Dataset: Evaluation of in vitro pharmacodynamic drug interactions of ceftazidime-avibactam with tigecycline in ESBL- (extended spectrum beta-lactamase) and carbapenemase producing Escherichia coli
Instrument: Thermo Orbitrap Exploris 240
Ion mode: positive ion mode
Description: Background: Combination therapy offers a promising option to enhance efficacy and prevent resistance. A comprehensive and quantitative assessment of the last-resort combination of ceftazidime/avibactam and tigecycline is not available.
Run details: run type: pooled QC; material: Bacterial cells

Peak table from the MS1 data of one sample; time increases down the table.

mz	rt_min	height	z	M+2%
118.0861	0.02	3.4e6	-	-
147.1127	0.04	7.7e5	-	-
60.0443	0.06	1.3e6	-	-
76.0392	0.07	8.2e5	-	-
132.1018	0.13	6.6e6	-	-
74.0599	0.15	1.1e6	-	-
147.1127	0.15	8.2e5	-	-
130.0861	0.15	7.3e5	-	-
133.0316	0.17	5.8e5	-	-
118.0861	0.20	3.2e6	-	-
106.0498	0.20	1.3e6	-	-
90.0548	0.21	3.3e6	-	-
72.0807	0.23	2.2e6	-	-
74.0599	0.24	8.8e5	-	-
86.0963	0.26	3.5e6	-	-
102.0549	0.26	7.3e5	-	-
150.0582	0.33	2.8e6	-	-
74.0599	0.33	8.9e5	-	-
104.0705	0.35	1.3e6	-	-
102.0548	0.35	7.2e5	-	-
133.0316	0.35	5.9e5	-	-
70.0650	0.38	3.3e6	-	-
147.1127	0.40	7.4e5	-	-
130.0497	0.41	1.3e6	-	-
60.0443	0.41	1.3e6	-	-
102.0548	0.43	7.5e5	-	-
90.0548	0.44	3.2e6	-	-
118.0861	0.44	3.2e6	-	-
76.0392	0.46	8.2e5	-	-
132.1017	0.47	7.2e6	-	-
86.0963	0.47	3.7e6	-	-
132.0654	0.47	2.9e6	-	-
150.0582	0.47	2.9e6	-	-
106.0498	0.55	1.2e6	-	-
86.0963	0.60	3.4e6	-	-
132.0654	0.64	2.7e6	-	-
86.0962	0.66	3.4e6	-	-
72.0806	0.66	2.2e6	-	-
86.2482	0.67	6.5e5	-	-
649.1235	0.67	5.8e5	-	-
